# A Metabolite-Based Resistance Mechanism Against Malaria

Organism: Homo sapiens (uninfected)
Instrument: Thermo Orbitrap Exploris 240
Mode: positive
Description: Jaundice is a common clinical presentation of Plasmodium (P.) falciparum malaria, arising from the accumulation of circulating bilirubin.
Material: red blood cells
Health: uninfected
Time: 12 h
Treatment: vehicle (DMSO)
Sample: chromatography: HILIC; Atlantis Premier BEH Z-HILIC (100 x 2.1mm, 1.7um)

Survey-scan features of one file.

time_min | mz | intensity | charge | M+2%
14.46 | 846.8857 | 1.2e5 | - | -
14.46 | 800.2079 | 1.1e5 | - | -
14.46 | 893.6476 | 1.1e5 | - | -
14.46 | 234.1444 | 1.0e5 | - | -
14.46 | 893.7596 | 7.3e4 | - | -
14.46 | 888.7020 | 6.7e4 | - | -
14.46 | 98.9744 | 6.2e4 | - | -
14.47 | 759.5513 | 2.5e5 | - | -
14.47 | 894.3494 | 1.4e5 | - | -
14.47 | 759.1502 | 1.3e5 | - | -
14.47 | 805.7390 | 1.3e5 | - | -
14.47 | 891.5864 | 1.3e5 | - | -
14.47 | 839.2765 | 9.8e4 | - | -
14.47 | 795.4722 | 9.5e4 | - | -
14.47 | 838.4968 | 8.9e4 | - | -
14.47 | 838.4404 | 6.9e4 | - | -
14.47 | 805.4218 | 6.1e4 | - | -
14.49 | 892.9378 | 2.3e5 | - | -
14.49 | 894.1138 | 1.4e5 | - | -
14.49 | 721.0484 | 1.4e5 | - | -
14.49 | 850.5032 | 1.1e5 | - | -
14.49 | 758.0023 | 1.0e5 | - | -
14.49 | 885.7981 | 7.9e4 | 2 | -
14.49 | 838.3855 | 7.5e4 | - | -
14.49 | 846.9958 | 6.3e4 | - | -
14.49 | 765.2533 | 6.0e4 | - | -
14.50 | 756.4498 | 1.8e5 | - | -
14.50 | 839.3326 | 1.5e5 | 3 | -
14.50 | 802.4183 | 1.0e5 | - | -
14.50 | 758.7504 | 7.3e4 | - | -
14.52 | 889.5262 | 1.2e5 | - | -
14.52 | 847.0521 | 9.4e4 | - | -
14.53 | 840.5536 | 3.1e5 | - | -
14.53 | 839.5538 | 1.4e5 | - | -
14.53 | 882.5763 | 1.3e5 | - | -
14.53 | 800.4190 | 9.7e4 | - | -
14.53 | 843.0529 | 8.9e4 | - | -
14.55 | 723.1925 | 1.8e5 | - | -
14.55 | 844.6624 | 1.6e5 | 1 | -
14.55 | 799.8925 | 1.5e5 | - | -
14.55 | 890.0578 | 1.3e5 | - | -
14.55 | 799.8401 | 1.2e5 | - | -
14.55 | 813.1622 | 1.2e5 | - | -
14.55 | 797.7365 | 1.1e5 | - | -
14.55 | 757.7517 | 1.1e5 | - | -
14.55 | 837.1642 | 9.4e4 | 3 | -
14.55 | 898.3480 | 8.4e4 | - | -
14.55 | 794.2603 | 7.6e4 | - | -
14.57 | 892.4103 | 1.2e5 | - | -
14.57 | 794.9988 | 1.2e5 | - | -
14.57 | 793.1032 | 8.5e4 | - | -
14.57 | 898.8788 | 8.2e4 | - | -
14.57 | 886.7600 | 7.4e4 | - | -
14.58 | 796.0514 | 1.6e5 | - | -
14.58 | 756.5001 | 1.4e5 | - | -
14.58 | 796.5798 | 1.2e5 | - | -
14.58 | 758.5506 | 1.1e5 | - | -
14.58 | 888.9390 | 1.1e5 | - | -
14.58 | 798.7373 | 9.6e4 | - | -
14.60 | 795.9982 | 1.5e5 | - | -
14.60 | 723.1438 | 1.3e5 | - | -
14.60 | 839.7764 | 1.2e5 | - | -
14.60 | 841.9437 | 1.2e5 | - | -
14.60 | 799.7885 | 1.1e5 | - | -
14.60 | 845.6058 | 9.0e4 | - | -
14.60 | 813.1087 | 8.3e4 | - | -
14.61 | 721.2870 | 3.9e5 | - | -
14.61 | 794.6291 | 1.4e5 | - | -
14.61 | 805.4765 | 1.4e5 | - | -
14.61 | 797.8946 | 1.4e5 | - | -
14.61 | 799.6843 | 1.1e5 | - | -
14.61 | 801.2096 | 1.1e5 | - | -
14.61 | 794.9462 | 1.0e5 | - | -
14.61 | 802.2094 | 9.1e4 | - | -
14.61 | 843.2190 | 8.4e4 | - | -
14.63 | 887.4084 | 1.7e5 | 1 | -
14.63 | 74.0970 | 1.6e5 | - | -
14.63 | 888.3503 | 1.5e5 | - | -
14.63 | 838.6641 | 1.3e5 | - | -
14.63 | 892.4680 | 1.2e5 | - | -
14.63 | 887.8795 | 9.2e4 | - | -
14.64 | 802.3132 | 1.6e5 | - | -
14.64 | 889.5864 | 1.4e5 | - | -
14.64 | 798.6311 | 1.2e5 | - | -
14.64 | 858.2822 | 1.2e5 | - | -
14.64 | 844.7189 | 1.1e5 | - | -
14.64 | 839.0212 | 7.2e4 | - | -
14.64 | 846.4967 | 7.0e4 | - | -
14.66 | 800.0499 | 1.7e5 | - | -
14.66 | 896.2907 | 1.4e5 | - | -
14.66 | 797.6316 | 1.4e5 | - | -
14.66 | 688.4559 | 1.4e5 | - | -
14.66 | 846.9965 | 1.3e5 | - | -
14.66 | 887.1727 | 9.4e4 | - | -
14.66 | 798.8926 | 7.6e4 | - | -
14.66 | 800.5775 | 6.8e4 | - | -
14.66 | 98.9744 | 6.7e4 | - | -
14.67 | 799.5272 | 3.7e5 | - | -
14.67 | 843.3315 | 2.1e5 | - | -
14.67 | 887.9369 | 1.8e5 | - | -
